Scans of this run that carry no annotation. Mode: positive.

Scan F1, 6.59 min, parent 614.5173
597.459 999
177.113 771
337.108 701
315.287 543
499.355 508
598.468 473
612.393 438
221.136 421
155.096 403
232.135 403
285.152 403
336.865 403
612.796 403
199.092 386
279.247 386
348.283 386
381.230 386
425.302 386
134.096 368
178.114 368
243.159 368
271.271 368
280.191 368
283.255 368
327.157 368
406.378 368
100.074 351
133.086 351

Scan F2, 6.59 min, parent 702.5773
606.426 999
605.426 976
685.508 390
686.522 320
177.111 265
503.304 258
271.263 234
587.419 226
309.214 218
106.037 211
244.158 211
270.856 211
110.038 203
181.198 203
558.576 203
175.110 195
228.235 195
687.512 195
190.129 187
337.105 187
95.051 180
123.082 180
284.256 180
369.230 180
608.404 180
298.052 172
321.179 172
508.667 172

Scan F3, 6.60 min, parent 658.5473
561.394 999
641.489 694
562.400 518
459.280 366
642.482 341
283.271 262
365.139 244
271.260 201
221.136 189
577.373 171
178.112 152
212.139 152
310.211 152
469.329 146
483.307 140
643.500 140
644.522 140
656.925 140
223.071 134
348.896 134
265.157 128
312.213 128
319.240 128
327.207 128
337.285 128
354.219 128
447.794 128
509.277 128

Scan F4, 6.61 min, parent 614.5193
597.458 999
231.195 432
173.153 273
415.255 268
509.398 252
133.085 242
598.462 221
315.284 216
221.135 196
177.109 149
187.141 124
264.028 124
103.077 118
159.136 118
250.977 118
523.162 118
177.084 113
316.289 113
322.170 113
115.113 108
134.087 108
367.257 108
398.212 108
245.125 103
267.200 103
407.296 103
522.258 103
562.411 103

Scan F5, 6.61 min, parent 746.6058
649.451 999
650.454 198
729.543 193
651.461 78
631.428 63
730.541 63
209.080 56
644.497 49
183.210 47
645.491 47
117.090 44
219.119 44
177.110 42
199.165 40
307.866 40
365.149 40
389.280 40
630.158 40
135.046 38
193.070 38
233.073 38
547.335 38
689.329 38
731.555 38
270.846 37
281.264 37
322.274 37
654.479 37

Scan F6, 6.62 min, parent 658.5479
641.484 999
561.395 565
642.484 480
133.087 405
177.111 339
283.258 259
243.149 240
459.279 231
562.398 231
183.215 212
284.263 198
563.408 193
221.133 174
597.454 160
365.133 155
315.289 151
124.086 141
117.092 137
155.101 132
553.424 132
253.171 122
265.163 122
303.181 122
279.835 118
307.193 118
321.234 118
364.185 118
472.835 118

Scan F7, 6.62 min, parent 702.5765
605.424 999
606.428 289
685.505 242
686.513 240
607.430 177
365.139 114
173.153 88
503.304 79
177.111 75
133.088 63
587.413 58
604.355 58
223.059 54
311.192 54
337.111 54
430.233 54
659.907 54
107.084 51
174.101 51
247.159 51
608.429 51
119.084 49
175.097 49
315.221 49
492.154 49
543.386 49
618.420 49
163.072 47

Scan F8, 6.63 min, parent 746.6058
649.449 999
650.451 759
729.539 234
133.086 164
651.462 148
631.434 140
391.214 124
645.486 121
283.266 108
531.517 89
547.342 89
183.207 81
730.535 78
355.028 75
646.491 75
98.975 70
177.110 70
379.167 70
669.461 70
704.502 70
254.140 65
285.206 65
289.185 65
394.254 65
731.529 65
175.037 62
374.263 62
714.479 62

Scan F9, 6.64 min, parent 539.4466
133.086 999
177.112 987
371.228 495
257.249 475
301.273 422
221.137 373
213.223 311
258.246 197
327.199 188
537.333 180
439.757 168
169.193 160
436.774 160
439.251 156
117.088 151
451.359 139
161.120 135
353.219 135
498.490 135
530.357 135
134.090 131
243.160 131
265.164 131
320.182 123
144.076 119
345.301 115
375.745 115
515.302 115

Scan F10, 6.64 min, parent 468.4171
451.363 999
452.369 317
283.174 298
257.248 233
177.113 229
133.085 156
301.272 131
221.139 100
453.372 68
169.197 64
362.225 62
117.089 55
195.126 52
371.238 42
461.839 41
258.249 39
239.145 37
214.226 35
265.167 33
363.304 33
388.198 33
362.729 32
407.340 32
284.178 31
397.241 29
315.283 28
243.153 27
421.355 26

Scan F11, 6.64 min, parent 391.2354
311.255 999
377.322 324
312.259 185
313.255 136
195.119 127
177.108 97
110.986 66
227.083 64
103.073 61
219.136 58
223.095 58
149.021 55
106.989 53
157.103 53
197.133 53
290.284 53
133.084 50
375.311 39

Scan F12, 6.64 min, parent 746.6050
649.450 999
729.541 901
730.536 489
650.460 468
651.450 224
631.431 217
744.971 217
133.085 203
295.692 196
205.160 168
645.476 168
254.143 161
463.306 161
729.421 161
744.689 161
109.102 154
221.142 154
336.876 154
413.198 154
182.901 147
192.927 147
266.963 147
283.272 147
315.291 147
411.173 147
430.224 147
473.254 147
647.448 147

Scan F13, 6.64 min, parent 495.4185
327.203 999
133.085 976
221.138 856
486.326 653
257.246 638
492.862 593
265.166 541
483.848 541
484.847 480
301.272 466
177.112 443
484.349 421
486.829 421
393.256 383
492.362 375
485.368 368
493.365 345
385.248 315
451.366 308
493.856 308
127.146 285
406.252 278
493.226 278
309.188 270
328.206 248
407.338 248
302.268 240
345.310 225

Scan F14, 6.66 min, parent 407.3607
133.086 999
239.150 626
311.253 601
177.111 367
257.247 150
151.097 148
195.122 139
213.222 125
240.150 112
363.313 107
169.193 96
134.091 94
222.144 80
312.258 80
391.209 69
338.659 67
221.140 63
319.286 63
274.174 60
155.099 58
199.123 58
113.131 56
404.276 56
117.093 54
121.097 51
273.169 51
327.236 51
405.312 51

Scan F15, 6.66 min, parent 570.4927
553.433 999
554.433 802
371.228 679
297.240 331
177.114 269
315.292 253
133.085 225
265.168 213
480.810 180
555.439 157
321.229 152
327.198 152
523.853 152
111.114 146
341.155 140
134.094 135
311.262 135
530.381 135
535.825 135
169.029 129
113.131 123
117.085 123
340.212 123
343.163 123
358.256 123
371.265 123
372.921 123
142.161 118

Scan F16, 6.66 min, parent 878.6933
861.608 999
875.536 740
177.114 689
283.258 534
413.193 517
781.520 482
139.080 448
620.621 413
621.464 413
133.096 396
862.610 396
863.621 396
249.019 379
355.275 379
422.343 379
159.103 362
181.203 362
221.142 362
369.180 362
375.236 362
442.224 362
465.269 362
783.563 362
513.994 344
228.223 327
309.130 327
600.407 327
634.392 327

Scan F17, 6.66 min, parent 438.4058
421.352 999
239.150 540
423.352 253
133.085 161
422.357 129
315.290 119
177.111 102
221.139 99
199.123 69
271.263 62
287.682 62
141.162 59
240.146 59
381.144 59
121.101 57
134.089 57
142.090 57
195.125 57
378.211 57
97.965 55
146.094 55
149.131 55
155.096 55
187.147 55
243.154 55
372.257 55
388.793 52
103.039 50

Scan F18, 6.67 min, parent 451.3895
133.087 999
177.112 631
257.246 457
301.273 457
442.801 442
283.175 410
265.160 342
351.206 342
440.327 326
407.337 242
448.841 242
362.730 231
284.173 210
349.730 210
362.218 205
443.304 205
397.315 179
208.144 152
402.791 142
348.719 137
103.045 131
127.155 131
155.104 131
340.206 131
411.343 131
442.301 131
141.115 126
163.024 126

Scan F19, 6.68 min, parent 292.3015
107.070 999
275.258 409
169.195 166
276.259 119
108.075 88
213.220 88
244.861 72
127.149 70
113.133 65
116.066 65
109.079 62
143.087 57
267.990 57
128.154 52
146.010 52
191.147 52
276.883 52
174.871 49

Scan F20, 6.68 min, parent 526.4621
509.406 999
327.199 575
510.406 530
133.086 330
177.112 230
271.263 183
328.200 171
316.293 156
315.288 124
511.413 115
265.162 100
239.147 94
359.217 91
127.156 88
437.787 86
245.134 80
309.196 80
415.247 77
181.195 74
199.128 74
508.375 71
223.154 68
329.214 68
145.061 65
175.100 65
135.113 62
211.196 62
213.087 62

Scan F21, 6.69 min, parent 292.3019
107.070 999
275.257 381
276.263 107
108.075 62
169.195 61
213.221 58
170.191 56
109.101 38
165.166 38
231.233 38
113.027 35
113.134 35
253.013 30
89.060 29

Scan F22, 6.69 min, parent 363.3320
195.121 999
133.086 994
151.096 373
134.088 313
257.246 236
169.195 225
164.078 209
113.134 203
281.248 198
196.129 181
213.222 132
131.083 126
89.060 121
136.034 121
177.114 121
329.253 121
346.253 121
156.976 110
210.131 110
331.254 110
91.075 104
107.084 104
163.078 93

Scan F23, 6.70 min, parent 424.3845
407.336 999
133.085 610
408.341 588
239.149 398
169.194 212
177.116 212
151.098 190
258.245 165
326.150 165
409.339 135
309.154 127
301.278 123
265.169 114
243.152 110
306.207 110
275.264 102
318.207 102
422.385 102
127.150 97
295.309 97
318.700 97
143.085 93
169.036 93
183.209 93
221.138 93
228.241 93
257.244 93
403.330 93

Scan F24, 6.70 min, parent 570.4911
553.429 999
371.227 457
133.085 433
297.241 426
554.437 377
177.112 172
315.290 137
555.440 137
183.210 134
271.260 127
178.116 123
309.190 123
533.343 113
221.148 109
465.376 106
298.243 102
266.161 84
372.237 84
135.103 81
161.108 81
362.192 77
363.661 77
141.110 74
227.122 74
337.215 74
553.517 74
191.067 70
207.133 70

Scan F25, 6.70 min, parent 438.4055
421.352 999
239.148 588
422.359 222
133.084 175
177.112 113
221.130 107
195.122 82
423.357 73
240.154 68
271.265 68
424.368 65
131.090 59
355.296 59
135.115 56
141.162 56
200.128 56
296.236 56
320.217 56
123.116 53
223.038 53
283.198 53
406.258 53
241.149 48
419.339 48
377.322 45
183.206 42
242.139 39

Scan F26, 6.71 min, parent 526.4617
509.404 999
327.200 414
510.408 366
177.112 266
133.086 249
328.205 166
511.408 166
465.379 103
221.138 98
315.287 90
183.208 81
178.117 72
127.146 58
239.152 53
316.294 51
265.163 48
271.261 48
444.326 45
507.367 42
145.094 40
290.135 40
195.126 37
201.165 37
321.261 37
161.118 36
214.165 36
266.171 36
378.335 36

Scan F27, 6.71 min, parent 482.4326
465.377 999
283.176 749
466.383 293
133.084 229
177.114 130
265.159 113
183.209 109
221.137 94
284.177 83
315.291 81
239.146 73
400.306 69
421.349 64
178.121 62
377.325 60
285.180 53
359.318 53
399.312 53
224.070 47
271.265 47
331.211 47
433.194 47
121.038 45
195.123 43
351.302 43
379.189 43
415.187 41
141.113 39

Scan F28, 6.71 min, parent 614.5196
597.457 999
415.250 429
598.460 312
325.198 243
133.085 167
265.165 147
221.136 117
326.202 106
177.115 101
271.267 94
327.208 89
599.466 89
315.287 86
301.163 76
337.109 71
243.118 61
509.397 61
544.303 61
562.378 61
102.068 58
134.091 58
176.148 58
200.100 58
225.155 58
354.238 58
416.254 58
596.444 58
355.121 56

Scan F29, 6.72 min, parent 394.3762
377.326 999
195.122 627
378.331 179
133.087 151
177.109 116
196.125 107
155.094 85
379.327 77
199.131 74
99.117 72
113.137 58
325.204 58
134.093 55
197.130 55
258.108 55
223.175 52
305.227 52
312.252 52
333.300 36

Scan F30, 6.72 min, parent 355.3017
353.262 999
183.170 377
314.121 360
331.299 360
335.207 360
297.243 311
299.279 311
353.299 311

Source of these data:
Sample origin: Homo sapiens
Instrument: maXis
Material: skin swab
Data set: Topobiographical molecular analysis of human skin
